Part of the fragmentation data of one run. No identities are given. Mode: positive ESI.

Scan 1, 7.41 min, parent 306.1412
```text
202.001 0.20
202.094 0.03
207.136 0.01
213.991 0.04
231.021 0.02
231.983 0.04
246.065 0.19
259.923 0.21
260.080 0.10
260.961 0.11
269.053 0.05
277.008 1.00
277.229 0.24
282.023 0.07
283.054 0.15
287.327 0.11
288.067 0.44
303.054 0.35
```

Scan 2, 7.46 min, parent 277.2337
```text
216.208 0.02
218.991 0.04
231.015 0.50
232.146 0.03
234.086 0.14
249.088 1.00
249.280 0.13
257.149 0.07
258.180 0.13
259.146 0.08
260.117 0.08
274.865 0.02
```

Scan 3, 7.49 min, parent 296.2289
```text
220.116 1.00
```

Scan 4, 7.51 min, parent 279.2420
```text
205.060 1.00
214.992 0.38
217.116 0.21
230.960 0.08
232.097 0.32
233.049 0.66
248.998 0.37
249.304 0.17
250.026 0.37
258.212 0.13
258.930 0.07
259.182 0.17
260.083 0.07
261.086 0.41
```

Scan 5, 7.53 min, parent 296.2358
```text
239.960 1.00
278.084 0.75
```

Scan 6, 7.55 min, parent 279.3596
```text
204.819 0.94
205.038 0.76
214.117 0.22
215.990 0.04
260.230 1.00
```

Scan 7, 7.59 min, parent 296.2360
```text
200.020 0.04
219.143 0.05
220.960 0.29
227.929 0.47
248.085 0.34
250.085 1.00
277.197 0.61
279.865 0.07
282.992 0.29
285.240 0.09
```

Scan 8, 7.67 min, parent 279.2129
```text
204.256 0.13
204.892 0.94
230.086 0.64
234.054 0.80
250.020 0.15
251.085 0.26
260.117 1.00
260.896 0.10
261.866 0.75
```

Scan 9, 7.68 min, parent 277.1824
```text
202.917 0.01
204.117 0.25
216.143 0.05
231.066 0.21
231.992 0.18
243.924 0.01
248.054 0.10
249.068 1.00
250.023 0.17
256.115 0.04
258.068 1.00
258.231 0.07
259.080 0.80
```

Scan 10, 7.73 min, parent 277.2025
```text
221.011 0.02
241.992 0.66
249.091 1.00
258.043 0.44
258.976 0.22
259.088 0.03
260.053 0.33
```

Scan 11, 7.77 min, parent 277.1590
```text
230.897 0.05
232.048 0.03
249.103 1.00
258.049 0.20
259.211 0.08
260.210 0.10
```

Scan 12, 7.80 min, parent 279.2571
```text
205.033 0.56
205.175 0.15
219.992 0.71
232.930 0.81
238.022 0.24
250.107 1.00
```

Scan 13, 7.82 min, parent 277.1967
```text
203.020 0.08
218.961 0.28
248.114 0.04
249.068 0.89
258.084 0.13
259.021 1.00
```

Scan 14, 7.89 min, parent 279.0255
```text
204.903 1.00
205.075 0.32
235.113 0.07
```

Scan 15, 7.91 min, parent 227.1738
```text
207.959 1.00
211.086 0.36
217.147 0.37
```

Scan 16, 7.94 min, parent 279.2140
```text
204.915 1.00
205.066 0.10
207.024 0.25
232.930 0.41
259.909 0.17
261.086 0.37
```

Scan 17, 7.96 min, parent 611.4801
```text
394.199 0.06
408.138 0.08
410.252 0.07
425.268 0.07
426.232 0.09
467.163 0.12
477.248 0.08
479.218 0.10
481.279 0.18
494.272 0.74
495.242 0.39
496.242 0.08
497.190 0.11
507.269 0.08
509.221 0.15
511.240 0.12
525.245 0.09
538.252 0.16
548.257 1.00
548.436 0.11
549.287 0.10
558.238 0.09
565.264 0.12
567.312 0.32
575.291 0.12
576.263 0.61
577.264 0.11
593.248 0.44
```

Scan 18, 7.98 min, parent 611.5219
```text
394.188 0.13
425.215 0.12
426.105 0.07
439.264 0.07
476.255 0.10
477.264 0.07
481.353 0.10
494.299 0.97
495.237 0.37
496.136 0.09
507.186 0.09
509.217 0.13
511.339 0.10
525.274 0.13
535.326 0.07
538.230 0.12
539.300 0.07
548.263 1.00
549.279 0.15
558.278 0.12
565.281 0.12
567.309 0.31
568.322 0.16
575.320 0.16
576.251 0.90
577.245 0.11
593.302 0.70
594.279 0.08
```

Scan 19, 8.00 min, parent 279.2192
```text
205.001 1.00
209.961 0.13
218.998 0.35
223.085 0.23
231.983 0.20
233.017 0.12
261.037 0.26
263.023 0.07
```

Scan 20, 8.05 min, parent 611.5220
```text
408.226 0.08
425.226 0.08
449.319 0.07
450.222 0.09
467.206 0.13
476.270 0.07
477.212 0.14
479.219 0.11
481.299 0.09
482.179 0.09
494.263 1.00
494.392 0.07
495.230 0.56
496.239 0.11
511.231 0.09
525.227 0.08
537.268 0.06
538.227 0.12
548.267 0.84
549.248 0.09
552.277 0.13
565.296 0.07
567.359 0.20
575.256 0.13
576.245 0.61
577.185 0.08
593.293 0.65
594.349 0.13
```

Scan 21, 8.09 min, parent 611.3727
```text
380.202 0.10
394.142 0.13
396.120 0.08
410.214 0.07
412.126 0.06
425.210 0.09
453.175 0.10
467.207 0.10
476.292 0.07
481.253 0.11
494.279 1.00
495.235 0.33
496.232 0.07
497.268 0.07
511.266 0.08
525.232 0.10
538.227 0.16
548.274 0.88
548.448 0.07
549.291 0.16
552.219 0.06
558.248 0.07
565.310 0.06
567.332 0.32
575.269 0.13
576.259 0.74
577.234 0.08
593.277 0.45
```

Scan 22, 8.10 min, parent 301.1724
```text
200.962 0.35
226.148 0.27
226.929 0.24
236.898 0.41
243.180 0.19
244.841 0.07
245.034 0.05
247.085 0.17
258.989 0.06
272.179 0.21
279.960 0.18
282.077 1.00
283.080 0.65
283.225 0.35
```

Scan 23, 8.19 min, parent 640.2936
```text
257.037 0.08
280.995 0.08
295.051 0.10
307.090 0.10
311.114 0.10
313.065 0.13
324.060 0.08
339.069 0.15
341.135 0.11
362.109 0.11
368.188 0.10
380.116 0.11
423.125 0.14
454.145 0.08
469.093 0.08
471.155 0.19
523.194 1.00
523.327 0.08
524.234 0.09
526.169 0.11
540.215 0.20
554.140 0.35
577.223 0.36
578.190 0.08
604.206 0.10
605.177 0.30
622.244 0.20
623.250 0.11
```

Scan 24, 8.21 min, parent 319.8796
```text
206.992 0.24
210.995 0.41
212.897 0.05
214.897 0.10
216.021 0.02
225.021 0.02
234.083 0.04
241.147 0.08
243.023 0.16
245.991 0.15
255.085 0.09
257.273 0.12
260.117 0.15
274.952 0.11
276.054 0.06
283.117 0.37
284.180 0.06
300.871 0.08
301.159 1.00
302.168 0.33
317.053 0.06
```

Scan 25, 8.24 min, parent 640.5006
```text
210.983 0.07
226.040 0.08
254.023 0.09
255.015 0.09
281.023 0.09
294.980 0.09
313.115 0.09
321.110 0.11
325.102 0.08
353.144 0.07
355.080 0.10
356.078 0.09
368.059 0.07
406.107 0.12
410.135 0.14
424.120 0.11
454.154 0.09
471.182 0.23
523.204 1.00
524.199 0.08
525.193 0.08
526.128 0.07
540.173 0.15
554.127 0.43
577.228 0.28
596.259 0.09
605.198 0.24
622.206 0.12
```

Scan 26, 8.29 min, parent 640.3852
```text
255.053 0.09
271.049 0.09
292.099 0.08
292.998 0.10
294.993 0.17
309.116 0.08
312.099 0.14
313.083 0.10
322.082 0.09
355.078 0.08
364.146 0.10
366.116 0.12
406.147 0.10
408.085 0.11
410.121 0.16
423.121 0.08
437.134 0.09
454.164 0.12
457.162 0.09
471.191 0.25
506.194 0.10
523.190 1.00
526.185 0.08
540.134 0.28
554.166 0.54
577.234 0.27
605.185 0.31
622.195 0.14
```

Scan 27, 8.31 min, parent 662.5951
```text
235.034 0.28
264.025 0.37
276.991 0.36
279.061 0.31
281.058 0.36
283.025 0.31
289.108 0.42
295.034 0.49
297.039 0.36
303.024 0.40
317.076 0.47
333.005 0.27
349.099 0.38
359.039 0.30
360.087 0.52
361.028 0.70
363.023 0.40
365.021 0.86
377.075 0.68
378.095 0.35
379.040 1.00
391.079 0.37
420.074 0.33
430.112 0.27
432.078 0.33
579.154 0.45
593.139 0.95
644.177 0.39
```

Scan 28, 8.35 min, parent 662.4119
```text
235.019 0.29
264.001 0.33
277.044 0.27
294.984 0.54
296.975 0.26
303.046 0.43
311.990 0.23
314.973 0.26
317.013 0.28
332.111 0.23
333.066 0.30
334.026 0.25
347.036 0.29
349.012 0.30
360.069 0.41
361.066 0.58
363.053 0.39
365.035 0.40
374.125 0.25
377.030 0.42
379.029 1.00
404.080 0.57
420.135 0.29
432.097 0.32
445.084 0.36
448.139 0.26
579.130 0.37
593.164 0.80
```

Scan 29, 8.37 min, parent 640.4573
```text
236.976 0.07
280.094 0.07
281.013 0.08
293.099 0.10
295.010 0.09
305.083 0.07
309.077 0.09
311.081 0.07
355.143 0.11
378.111 0.08
392.112 0.08
406.096 0.08
410.105 0.16
438.148 0.08
454.094 0.08
457.162 0.08
471.185 0.17
506.177 0.08
508.186 0.08
511.206 0.07
523.209 1.00
524.215 0.13
540.181 0.14
554.150 0.34
577.235 0.27
605.218 0.21
606.171 0.07
622.238 0.10
```

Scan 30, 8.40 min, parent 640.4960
```text
211.007 0.11
266.026 0.09
281.042 0.11
295.074 0.16
296.093 0.10
306.091 0.09
311.067 0.12
312.094 0.11
355.066 0.09
356.075 0.12
363.094 0.11
380.197 0.10
406.028 0.09
410.144 0.16
422.140 0.11
437.168 0.09
454.113 0.12
471.178 0.23
523.216 1.00
524.131 0.10
525.197 0.17
540.198 0.17
553.223 0.09
554.147 0.37
577.234 0.46
596.270 0.09
605.168 0.32
622.240 0.21
```

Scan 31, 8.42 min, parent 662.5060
```text
232.986 0.26
263.005 0.29
263.986 0.46
277.029 0.47
292.996 0.26
295.025 0.43
297.058 0.45
302.996 0.36
306.957 0.25
317.050 0.48
332.083 0.24
333.047 0.45
347.070 0.25
349.064 0.28
360.057 0.43
361.051 0.67
363.013 0.42
364.059 0.25
365.059 0.87
377.068 0.57
378.058 0.31
379.017 1.00
391.157 0.40
420.046 0.27
431.111 0.37
432.122 0.35
593.167 0.63
635.271 0.38
```

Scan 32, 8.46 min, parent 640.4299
```text
224.985 0.07
229.023 0.07
238.986 0.08
281.105 0.08
295.047 0.12
309.025 0.08
323.051 0.07
325.090 0.09
354.051 0.08
356.121 0.09
375.138 0.07
380.097 0.08
407.046 0.07
410.118 0.14
454.192 0.15
457.137 0.12
471.141 0.25
506.159 0.07
510.169 0.10
523.228 1.00
525.201 0.08
526.088 0.09
540.231 0.16
554.169 0.39
577.219 0.24
604.244 0.07
605.163 0.21
622.214 0.36
```

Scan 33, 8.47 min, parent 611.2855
```text
394.185 0.07
408.105 0.07
410.177 0.06
425.194 0.08
449.251 0.06
450.229 0.07
467.185 0.12
477.200 0.11
481.257 0.06
494.259 1.00
495.230 0.29
497.207 0.06
509.294 0.08
511.191 0.06
525.197 0.10
529.211 0.06
535.288 0.07
537.385 0.06
538.287 0.17
548.279 0.71
549.270 0.07
552.240 0.06
567.302 0.29
568.279 0.06
575.241 0.19
576.251 0.49
577.185 0.05
593.288 0.47
```

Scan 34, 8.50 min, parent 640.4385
```text
211.021 0.08
225.996 0.08
255.036 0.11
257.073 0.12
271.073 0.10
281.003 0.08
295.019 0.15
309.068 0.08
310.080 0.10
313.095 0.08
378.106 0.11
391.138 0.09
406.134 0.12
410.120 0.13
424.199 0.10
437.080 0.10
454.187 0.10
457.157 0.12
471.124 0.18
506.194 0.11
523.234 1.00
526.142 0.10
540.170 0.19
554.167 0.40
577.191 0.27
592.201 0.08
605.180 0.34
622.228 0.20
```

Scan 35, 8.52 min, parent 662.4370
```text
235.051 0.37
263.051 0.39
263.983 0.36
277.003 1.00
281.018 0.38
289.079 0.32
293.019 0.34
295.007 0.66
317.057 0.80
322.055 0.47
334.043 0.35
347.060 0.56
348.966 0.31
358.985 0.32
360.074 0.44
361.043 0.88
363.071 0.44
365.072 0.39
376.033 0.41
377.067 0.72
378.126 0.53
379.039 0.93
391.139 0.35
404.116 0.43
418.096 0.32
420.073 0.39
579.179 0.34
593.172 0.76
```

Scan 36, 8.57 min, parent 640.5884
```text
226.002 0.10
241.025 0.11
255.989 0.11
293.097 0.10
294.054 0.10
295.040 0.15
306.057 0.13
311.076 0.10
312.048 0.11
313.058 0.10
323.084 0.10
324.092 0.10
357.089 0.09
366.116 0.10
406.094 0.12
424.113 0.10
437.089 0.11
454.124 0.17
471.193 0.35
523.204 1.00
526.152 0.13
540.226 0.09
554.187 0.42
577.189 0.30
592.239 0.09
605.207 0.31
622.192 0.27
623.196 0.12
```

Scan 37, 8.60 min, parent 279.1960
```text
235.956 1.00
```

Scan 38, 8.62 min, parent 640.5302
```text
211.016 0.10
225.035 0.08
255.076 0.11
292.971 0.12
295.053 0.14
296.063 0.09
309.136 0.07
310.096 0.08
323.017 0.09
337.098 0.10
362.096 0.08
406.077 0.10
410.125 0.10
420.077 0.09
424.127 0.09
454.159 0.12
457.144 0.08
471.192 0.24
506.202 0.09
523.221 1.00
524.205 0.13
540.202 0.14
554.119 0.32
577.236 0.32
604.125 0.08
605.216 0.20
606.223 0.10
622.195 0.21
```

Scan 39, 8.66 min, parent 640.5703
```text
227.027 0.09
256.970 0.09
270.031 0.09
294.986 0.09
296.002 0.09
307.073 0.11
313.086 0.11
338.087 0.11
341.066 0.11
355.122 0.09
356.091 0.09
406.120 0.09
424.115 0.11
454.143 0.09
457.129 0.09
471.114 0.14
511.204 0.10
523.198 1.00
524.184 0.21
526.146 0.10
540.230 0.18
553.163 0.11
554.139 0.33
577.217 0.35
578.181 0.09
605.209 0.40
622.256 0.16
623.182 0.09
```

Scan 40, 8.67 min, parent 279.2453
```text
204.736 1.00
```

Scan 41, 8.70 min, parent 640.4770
```text
214.084 0.09
271.036 0.08
295.083 0.12
311.085 0.12
313.114 0.09
323.020 0.09
338.097 0.09
339.047 0.10
341.080 0.11
356.113 0.09
363.157 0.08
364.091 0.11
378.116 0.09
406.154 0.09
420.086 0.09
424.152 0.14
437.146 0.09
454.137 0.13
457.183 0.08
471.158 0.24
522.069 0.08
523.198 1.00
525.180 0.14
540.155 0.20
554.170 0.27
577.180 0.37
605.234 0.25
622.273 0.13
```

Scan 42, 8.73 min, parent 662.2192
```text
233.039 0.45
235.009 0.42
264.030 0.60
277.030 0.73
280.987 0.37
292.992 0.49
295.037 0.68
312.044 0.37
317.085 0.70
331.061 0.44
334.021 0.47
347.075 0.44
349.032 0.52
359.101 0.54
360.060 0.32
361.070 0.63
362.983 0.63
365.009 0.90
377.052 0.72
378.053 0.42
379.037 1.00
391.124 0.37
404.123 0.52
420.048 0.33
430.153 0.37
434.104 0.70
593.165 0.96
644.248 0.52
```

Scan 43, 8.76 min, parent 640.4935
```text
209.983 0.11
272.057 0.09
295.072 0.13
298.103 0.12
310.067 0.10
313.084 0.12
323.109 0.20
324.042 0.08
325.132 0.09
355.102 0.16
356.069 0.09
362.051 0.09
366.133 0.08
423.099 0.10
424.160 0.10
437.130 0.10
457.158 0.17
471.143 0.35
523.189 1.00
524.158 0.15
526.250 0.09
540.207 0.13
553.172 0.09
554.155 0.43
555.141 0.08
577.201 0.28
605.171 0.47
622.218 0.19
```

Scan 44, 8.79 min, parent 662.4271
```text
235.019 0.51
264.013 0.33
277.012 0.33
277.979 0.27
280.012 0.26
292.961 0.26
293.991 0.29
294.995 0.49
296.968 0.42
303.052 0.51
311.974 0.33
317.047 0.36
319.957 0.33
333.053 0.31
349.027 0.34
361.043 0.68
362.984 0.26
364.094 0.32
365.089 0.28
377.046 0.79
379.030 1.00
402.069 0.33
408.114 0.26
420.088 0.27
431.116 0.32
432.116 0.31
593.124 0.44
644.226 0.26
```

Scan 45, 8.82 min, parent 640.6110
```text
214.011 0.08
237.041 0.07
241.030 0.10
267.037 0.09
294.049 0.08
295.075 0.11
307.124 0.07
311.105 0.11
312.083 0.08
313.109 0.13
362.187 0.10
363.106 0.08
406.112 0.12
409.092 0.08
410.012 0.09
424.205 0.12
439.098 0.09
454.134 0.07
457.166 0.14
471.199 0.21
523.206 1.00
524.246 0.19
526.088 0.13
540.161 0.16
554.145 0.46
577.204 0.30
605.212 0.30
622.240 0.17
```

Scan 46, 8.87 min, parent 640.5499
```text
225.995 0.09
240.027 0.09
271.037 0.11
292.049 0.10
295.039 0.15
298.058 0.09
310.062 0.16
311.088 0.09
313.060 0.12
322.045 0.10
355.110 0.20
356.098 0.11
380.171 0.09
410.134 0.09
422.129 0.09
424.119 0.18
437.160 0.15
471.185 0.20
523.217 1.00
523.409 0.12
524.222 0.13
526.195 0.14
540.117 0.13
554.161 0.33
577.227 0.42
605.264 0.24
622.210 0.18
623.272 0.09
```

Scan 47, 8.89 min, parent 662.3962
```text
235.037 0.31
262.966 0.28
264.013 0.44
276.978 0.23
294.986 0.42
297.050 0.28
303.058 0.38
306.038 0.31
317.031 0.31
320.995 0.30
333.033 0.26
334.047 0.30
335.042 0.24
349.066 0.36
358.036 0.34
359.023 0.39
361.050 0.44
363.058 0.41
365.012 0.46
377.076 0.37
378.077 0.67
379.068 0.92
391.094 0.30
404.129 0.25
420.048 0.23
432.081 0.40
446.121 0.53
593.141 1.00
```

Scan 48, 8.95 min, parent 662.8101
```text
277.004 0.62
277.955 0.32
279.980 0.27
289.001 0.31
292.964 0.29
294.985 0.61
303.042 0.45
305.983 0.39
316.977 0.61
322.064 0.32
333.002 0.47
334.059 0.33
347.018 0.28
349.010 0.51
359.013 0.40
360.009 0.40
361.004 1.00
363.010 0.62
364.063 0.34
364.991 0.91
377.050 0.60
379.033 0.91
390.083 0.29
391.115 0.47
420.168 0.30
462.052 0.27
593.108 0.93
644.222 0.33
```

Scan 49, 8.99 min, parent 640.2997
```text
241.042 0.09
271.040 0.09
295.067 0.15
312.058 0.09
337.033 0.09
355.116 0.10
362.114 0.10
366.145 0.10
378.186 0.09
380.152 0.10
394.101 0.10
406.096 0.10
408.100 0.17
410.128 0.13
437.134 0.10
454.167 0.16
457.167 0.11
471.146 0.22
506.193 0.11
523.194 1.00
524.176 0.09
526.194 0.14
540.185 0.14
554.132 0.36
577.199 0.25
604.259 0.10
605.197 0.39
622.219 0.21
```

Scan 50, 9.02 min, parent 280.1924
```text
204.830 0.59
205.102 1.00
205.970 0.17
258.991 0.14
260.866 0.26
```

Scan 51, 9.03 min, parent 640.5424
```text
226.003 0.08
226.939 0.11
239.015 0.14
241.038 0.09
283.998 0.08
307.113 0.15
310.022 0.08
311.086 0.10
323.082 0.10
338.021 0.08
339.063 0.10
355.107 0.13
356.136 0.08
362.087 0.08
392.105 0.10
406.093 0.17
424.124 0.11
440.076 0.10
471.163 0.16
523.189 1.00
525.236 0.11
526.135 0.12
540.187 0.11
554.128 0.40
577.170 0.33
605.227 0.32
622.237 0.09
623.237 0.10
```

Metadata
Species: Salinispora
Mass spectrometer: amaZon X
Preparation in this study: Crude extracts of Salinispora cultures analysed by LC-MS/MS in positive mode on an amaZon X ion-trap instrument.
Sample: method: positive mode, amaZon X ion trap; material: crude extract of culture
Data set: Salinispora species from Brazil
